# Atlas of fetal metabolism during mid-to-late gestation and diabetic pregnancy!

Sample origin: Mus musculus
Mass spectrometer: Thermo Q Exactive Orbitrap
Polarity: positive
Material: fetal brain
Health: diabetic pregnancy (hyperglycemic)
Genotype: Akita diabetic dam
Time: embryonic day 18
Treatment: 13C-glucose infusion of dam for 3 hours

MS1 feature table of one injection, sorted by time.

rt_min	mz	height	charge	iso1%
10.61	104.1230	1.9e4	-	-
10.61	564.9972	1.5e4	-	-
10.61	507.0266	1.3e4	-	-
10.61	152.0559	1.3e4	-	-
10.61	522.0075	7.7e3	-	-
10.61	204.0862	5.8e3	-	-
10.67	212.0682	8.4e4	-	-
10.67	211.0640	7.9e4	-	-
10.67	265.1110	6.5e4	1	14
10.67	296.0969	2.8e4	-	-
10.67	213.0705	2.6e4	-	-
10.67	193.0339	2.3e4	-	-
10.67	528.9401	1.4e4	-	-
10.67	147.0286	1.3e4	-	-
10.67	563.9474	1.2e4	-	-
10.67	118.0522	1.2e4	-	-
10.67	524.9539	9.5e3	-	-
10.67	171.0884	8.9e3	-	-
10.67	618.1983	8.6e3	-	-
10.67	604.9196	8.0e3	-	-
10.67	152.0704	7.7e3	-	-
10.67	213.0642	7.7e3	-	-
10.67	186.1122	7.1e3	-	-
10.67	180.1016	6.4e3	-	-
10.73	216.0190	1.9e5	-	-
10.73	217.0224	1.8e5	-	-
10.73	230.9897	9.5e4	-	-
10.73	297.0560	6.0e4	-	-
10.73	218.0257	5.8e4	-	-
10.73	606.0827	5.2e4	1	44
10.73	368.0400	3.9e4	-	-
10.73	205.1292	3.4e4	-	-
10.73	232.9965	3.3e4	-	-
10.73	231.9928	3.2e4	-	-
10.73	298.0593	2.5e4	-	-
10.73	256.0295	2.4e4	-	-
10.73	299.0624	2.2e4	-	-
10.73	219.0294	2.0e4	-	-
10.73	385.0667	1.8e4	-	-
10.73	608.0892	1.6e4	-	-
10.73	609.0928	1.4e4	-	-
10.73	224.0759	1.4e4	-	-
10.73	238.0010	1.3e4	-	-
10.73	239.0042	1.3e4	-	-
10.73	257.0327	1.1e4	-	-
10.73	274.0399	9.8e3	-	-
10.73	258.0363	9.3e3	-	-
10.73	569.9517	8.7e3	-	-
10.73	213.1231	5.4e3	-	-
10.79	264.0708	4.2e4	-	-
10.79	236.9977	3.7e4	-	-
10.79	286.0527	2.2e4	-	-
10.79	243.1369	2.2e4	-	-
10.79	390.0220	1.3e4	-	-
10.79	104.0595	1.2e4	-	-
10.79	92.0710	9.0e3	-	-
10.79	243.0258	7.9e3	-	-
10.84	406.1444	7.0e4	-	-
10.84	218.1496	1.6e4	-	-
10.84	278.0113	1.4e4	-	-
10.84	173.1168	8.2e3	-	-
10.90	341.0023	8.6e4	1	17
10.90	189.1504	4.2e4	-	-
10.90	362.9841	3.5e4	1	21
10.90	189.1674	2.0e4	-	-
10.90	189.1233	1.5e4	-	-
10.90	384.9662	1.2e4	-	-
10.90	209.1282	9.9e3	-	-
10.90	347.0224	9.8e3	-	-
10.90	185.1169	6.5e3	-	-
10.96	298.1865	1.6e5	1	14
10.96	483.9906	6.1e4	-	-
10.96	322.9917	3.5e4	-	-
10.96	527.0326	2.2e4	-	-
10.96	344.0124	1.2e4	-	-
10.96	233.1490	1.2e4	-	-
10.96	546.9860	9.3e3	-	-
10.96	270.1804	9.3e3	-	-
10.96	177.1482	6.0e3	-	-
11.02	103.0869	2.1e5	-	-
11.02	86.0605	9.8e4	-	-
11.02	306.0923	8.2e4	-	-
11.02	306.0745	6.4e4	-	-
11.02	212.0582	5.6e4	-	-
11.02	175.1438	4.7e4	-	-
11.02	212.0100	4.4e4	-	-
11.02	372.0341	3.9e4	-	-
11.02	189.2292	3.9e4	-	-
11.02	328.0741	3.9e4	-	-
11.02	190.1567	3.7e4	-	-
11.02	189.1687	3.4e4	-	-
11.02	250.0374	3.3e4	1	25
11.02	399.1433	2.6e4	-	-
11.02	340.0621	2.3e4	-	-
11.02	505.9572	1.3e4	-	-
11.02	171.1720	7.4e3	-	-
11.02	150.0581	7.0e3	-	-
11.02	195.0648	7.0e3	-	-
11.02	177.0543	6.1e3	-	-
11.02	160.1078	6.1e3	-	-
11.08	402.2254	1.3e4	-	-
11.08	328.0569	1.1e4	-	-
11.08	522.9862	8.0e3	-	-
11.08	128.1069	6.1e3	-	-
11.13	464.0801	2.1e5	1	43
11.13	133.1131	4.7e4	-	-
11.13	133.1372	4.5e4	-	-
11.13	486.0620	3.7e4	1	43
11.13	70.0658	1.7e4	-	-
11.13	387.1388	1.3e4	-	-
11.13	133.0756	1.3e4	-	-
11.13	116.0849	1.2e4	-	-
11.13	332.0527	1.1e4	-	-
11.13	262.9063	9.7e3	-	-
11.13	118.1005	8.5e3	-	-
11.13	177.0864	8.0e3	-	-
11.13	119.0808	7.6e3	-	-
11.13	116.0664	6.6e3	-	-
11.13	146.1173	6.5e3	-	-
11.19	112.0871	1.4e5	1	6
11.19	212.1302	6.5e4	-	-
11.19	155.0788	5.6e4	-	-
11.19	424.1007	5.3e4	1	27
11.19	344.1839	4.6e4	1	17
11.19	136.1070	4.1e4	-	-
11.19	163.1074	3.6e4	-	-
11.19	134.0942	3.1e4	-	-
11.19	95.0607	1.1e4	-	-
11.19	446.0827	1.0e4	-	-
11.19	104.0833	7.8e3	-	-
11.19	229.1988	7.2e3	-	-
11.25	133.0800	4.1e4	-	-
11.25	133.1389	3.5e4	-	-
11.25	177.0607	1.9e4	-	-
11.25	137.1103	1.2e4	-	-
11.25	133.1038	1.2e4	-	-
11.25	116.0572	1.0e4	-	-
11.25	133.1077	9.2e3	-	-
11.25	240.9244	9.1e3	-	-
11.25	195.0587	7.4e3	-	-
11.25	167.1064	6.8e3	-	-
11.25	253.1793	6.0e3	-	-
11.25	280.9831	5.8e3	-	-
11.30	142.9479	8.2e4	-	-
11.30	133.0929	2.1e4	-	-
11.30	218.9837	1.7e4	-	-
11.30	185.9901	7.6e3	-	-
11.36	133.0917	2.2e4	-	-
11.36	201.9724	1.4e4	-	-
11.36	340.0183	1.3e4	-	-
11.36	158.9218	1.2e4	-	-
11.36	291.0679	9.7e3	-	-
11.36	222.9203	8.4e3	-	-
11.36	160.1330	7.1e3	-	-
11.42	203.0062	2.9e4	-	-
11.42	354.0348	1.1e4	-	-
11.47	369.2485	1.1e5	1	22
11.47	358.0287	5.0e4	-	-
11.47	406.1446	1.8e4	-	-
11.47	215.1635	8.2e3	-	-
11.47	311.1989	6.7e3	-	-
11.47	415.2100	6.3e3	-	-
11.53	598.0665	8.9e4	1	28
11.53	603.0224	2.9e4	-	-
11.53	179.1282	2.3e4	-	-
11.53	185.1282	2.3e4	-	-
11.53	405.0083	2.0e4	-	-
11.53	625.0043	1.1e4	-	-
11.53	422.0346	1.1e4	-	-
11.53	601.0761	8.9e3	-	-
11.53	232.1648	8.4e3	-	-
11.53	274.1754	8.2e3	-	-
11.60	357.2485	1.1e5	1	18
11.60	212.0097	4.5e4	-	-
11.60	499.0785	1.5e4	-	-
11.60	216.1227	6.1e3	-	-
11.60	314.1783	6.0e3	-	-
11.60	183.9744	5.8e3	-	-
11.60	172.1095	5.0e3	-	-
11.65	161.1817	5.0e4	-	-
11.65	563.9759	2.4e4	-	-
11.65	161.1001	1.5e4	-	-
11.65	581.0031	1.0e4	-	-
11.65	218.1495	9.0e3	-	-
11.65	585.9581	8.6e3	-	-
11.65	212.1485	8.0e3	-	-
11.65	545.9629	6.3e3	-	-
11.65	202.1068	6.3e3	-	-
11.71	372.2151	1.1e5	1	17
11.71	523.9966	8.7e4	1	13
11.71	183.1101	6.6e4	-	-
11.71	144.1017	4.1e4	-	-
11.71	162.1253	3.5e4	-	-
11.71	205.0921	2.9e4	-	-
11.71	220.9247	2.5e4	-	-
11.71	164.1278	1.9e4	-	-
11.71	163.0325	1.5e4	-	-
11.71	545.9782	1.4e4	-	-
11.71	586.9925	1.3e4	-	-
11.71	281.0863	1.1e4	-	-
11.71	223.0897	9.6e3	-	-
11.71	180.9036	8.7e3	-	-
11.71	176.0551	6.3e3	-	-
11.71	184.1330	5.2e3	-	-
11.71	133.0606	5.2e3	-	-
11.77	161.1839	3.5e4	-	-
11.77	188.1389	2.0e4	-	-
11.77	161.1070	1.7e4	-	-
11.77	562.9926	1.4e4	-	-
11.77	212.1171	1.3e4	-	-
11.77	243.1572	1.3e4	-	-
11.77	116.1071	1.1e4	-	-
11.77	205.1179	8.7e3	-	-
11.77	239.9318	8.1e3	-	-
11.77	186.9116	6.0e3	-	-
11.77	122.0600	5.1e3	-	-
11.83	164.9298	3.7e4	-	-
11.83	161.0754	3.0e4	-	-
11.83	161.1358	2.4e4	-	-
11.83	217.9496	1.8e4	-	-
11.83	275.0903	1.5e4	-	-
11.83	202.9213	1.5e4	-	-
11.83	297.9598	9.6e3	-	-
11.83	254.1605	9.6e3	-	-
11.83	260.0100	7.6e3	-	-
11.83	232.1175	6.5e3	-	-
11.83	166.9746	5.8e3	-	-
11.83	184.9197	5.7e3	-	-
11.88	120.9723	2.2e4	-	-
11.88	168.9457	1.9e4	-	-
11.88	242.9987	1.2e4	-	-
11.88	162.9066	9.5e3	-	-
11.88	391.9596	8.9e3	-	-
11.88	96.9576	8.4e3	-	-
11.88	136.9496	8.2e3	-	-
11.88	250.9936	6.9e3	-	-
11.93	160.1077	1.7e4	-	-
11.93	319.1600	1.3e4	-	-
11.93	274.0562	1.2e4	-	-
11.93	207.1335	1.0e4	-	-
11.93	487.2116	9.7e3	-	-
11.93	396.9147	8.6e3	-	-
11.93	322.9090	8.3e3	-	-
11.93	273.9592	7.8e3	-	-
11.93	104.0672	5.7e3	-	-
12.00	325.1595	8.0e4	1	12
12.00	128.9534	5.9e4	-	-
12.00	193.0944	5.8e4	-	-
12.00	261.1203	3.8e4	-	-
12.00	122.0063	3.1e4	-	-
12.00	144.9272	2.7e4	-	-
12.00	186.9437	2.2e4	-	-
12.00	256.0583	1.9e4	-	-
12.00	347.1412	1.9e4	-	-
12.00	203.0523	1.9e4	-	-
12.00	162.9287	1.8e4	-	-
12.00	203.9554	1.5e4	-	-
12.00	223.9539	1.5e4	-	-
12.00	405.1984	1.1e4	-	-
12.00	277.0944	1.1e4	-	-
12.00	219.9826	8.0e3	-	-
12.00	313.9824	7.2e3	-	-
12.00	290.0337	7.0e3	-	-
12.00	226.9359	6.1e3	-	-
12.00	432.8856	6.0e3	-	-
12.00	184.8887	5.9e3	-	-
12.00	251.9775	5.9e3	-	-
12.00	188.0915	5.7e3	-	-
12.00	318.9380	4.8e3	-	-
12.06	209.0685	3.2e4	-	-
12.06	400.8863	8.8e3	-	-
12.06	351.9363	8.3e3	-	-
12.06	202.0682	7.7e3	-	-
12.06	150.0581	5.5e3	-	-
12.06	370.9808	5.1e3	-	-
12.11	197.0165	1.6e4	-	-
12.11	192.1591	1.2e4	-	-
12.11	203.1500	1.2e4	-	-
12.11	375.9367	9.4e3	-	-
12.11	126.0219	8.2e3	-	-
12.11	201.1593	8.0e3	-	-
12.11	244.9323	5.2e3	-	-
12.17	103.1232	1.1e4	-	-
12.17	216.0660	9.2e3	-	-
12.17	221.0167	8.6e3	-	-
12.17	165.0701	8.1e3	-	-
12.17	342.1690	6.0e3	-	-
12.23	250.0503	9.3e4	-	-
12.23	209.0744	4.8e4	-	-
12.23	84.0809	3.8e4	-	-
12.23	231.0687	3.6e4	-	-
12.23	266.0779	2.5e4	-	-
12.23	261.1913	6.9e3	-	-
12.23	370.2326	6.4e3	-	-
12.29	147.0919	1.9e5	-	-
12.29	147.1051	1.7e5	-	-
12.29	315.1992	8.2e4	-	-
12.29	185.0683	7.9e4	-	-
12.29	147.1030	5.4e4	-	-
12.29	315.1869	5.2e4	-	-
12.29	251.1344	5.2e4	-	-
12.29	337.1811	5.1e4	-	-
12.29	267.1120	3.5e4	-	-
12.29	210.1082	3.4e4	-	-
12.29	226.0857	3.2e4	-	-
12.29	331.1642	2.5e4	-	-
12.29	267.0708	2.3e4	-	-
12.34	212.1272	1.5e5	1	7
12.34	212.1049	1.0e5	-	-
12.34	512.1461	5.1e4	-	-
12.34	709.7907	3.9e4	-	-
12.34	340.1889	3.9e4	-	-
12.34	317.2176	3.8e4	-	-
12.34	212.0511	2.8e4	-	-
12.34	413.1632	2.7e4	-	-
12.34	423.1817	2.3e4	-	-
12.34	258.1093	2.2e4	-	-
12.34	621.5679	2.1e4	-	-
12.34	658.2474	1.9e4	-	-
12.34	710.5055	1.9e4	-	-
12.34	652.2326	1.6e4	-	-
12.34	306.0809	1.6e4	-	-
12.34	638.2446	1.3e4	-	-
12.34	162.1122	1.2e4	-	-
12.34	73.0653	1.2e4	-	-
12.34	154.0860	1.0e4	-	-
12.34	118.0524	1.0e4	-	-
12.34	118.1001	9.9e3	-	-
12.34	253.1468	9.0e3	-	-
12.39	490.1640	2.0e5	1	23
12.39	212.0104	1.3e5	1	8
12.39	212.1737	1.1e5	-	-
12.39	152.0470	1.0e5	1	8
12.39	129.1021	1.0e5	-	-
12.39	204.1340	3.9e4	-	-
12.39	212.1112	2.4e4	-	-
12.39	130.1020	2.3e4	-	-
12.39	833.2103	2.3e4	-	-
12.39	185.0763	2.2e4	-	-
12.39	112.0758	2.1e4	-	-
12.39	130.1255	2.0e4	-	-
12.39	207.0916	1.9e4	-	-
12.39	171.1374	1.8e4	-	-
12.39	225.0896	1.7e4	-	-
12.39	828.2543	1.3e4	-	-
12.39	330.2015	1.2e4	-	-
12.39	358.3800	1.1e4	-	-
12.39	213.1804	1.0e4	-	-
12.39	174.1274	9.9e3	-	-
12.39	220.1817	9.6e3	-	-
12.39	206.1021	8.2e3	-	-
12.44	212.0139	1.4e5	1	8
12.44	147.1372	1.0e5	-	-
12.44	321.9235	9.7e4	-	-
12.44	212.0549	9.2e4	-	-
12.44	147.1203	8.9e4	-	-
12.44	322.1378	8.6e4	-	-
12.44	322.0089	7.7e4	-	-
12.44	322.2334	5.6e4	-	-
12.44	147.0763	5.4e4	-	-
12.44	811.2286	5.3e4	-	-
12.44	212.0809	4.5e4	-	-
12.44	710.2194	4.1e4	-	-
12.44	935.3548	3.5e4	-	-
12.44	385.2435	3.5e4	-	-
12.44	546.1583	3.4e4	-	-
12.44	492.1388	3.2e4	-	-
12.44	80.5182	2.8e4	-	-
12.44	467.9152	2.8e4	-	-
12.44	957.3323	2.7e4	-	-
12.44	490.1503	2.7e4	1	36
12.44	260.1712	2.3e4	-	-
12.44	643.1436	2.2e4	-	-
12.44	828.0867	1.8e4	-	-
12.44	262.0499	1.7e4	-	-
12.44	169.1333	1.6e4	-	-
12.44	827.1973	1.5e4	-	-
12.44	348.0706	1.4e4	-	-
12.44	186.1234	1.4e4	-	-
12.44	703.0801	1.3e4	-	-
12.44	150.0265	1.0e4	-	-
12.44	200.1277	8.4e3	-	-
12.44	202.1435	8.3e3	-	-
12.50	425.1390	1.9e5	1	20
12.50	276.0705	1.5e5	1	11
12.50	194.0444	1.0e5	-	-
12.50	147.0879	9.3e4	-	-
12.50	286.0550	9.2e4	-	-
12.50	492.1816	7.6e4	-	-
12.50	353.1181	7.0e4	-	-
12.50	986.1937	6.3e4	-	-
12.50	258.0602	6.3e4	-	-
12.50	679.2683	6.1e4	1	37
12.50	533.1629	5.4e4	-	-
12.50	681.0999	5.1e4	-	-
12.50	130.0497	3.8e4	-	-
12.50	73.9025	3.6e4	-	-
12.50	571.1191	3.5e4	-	-
12.50	367.1338	3.3e4	-	-
12.50	147.0988	3.2e4	-	-
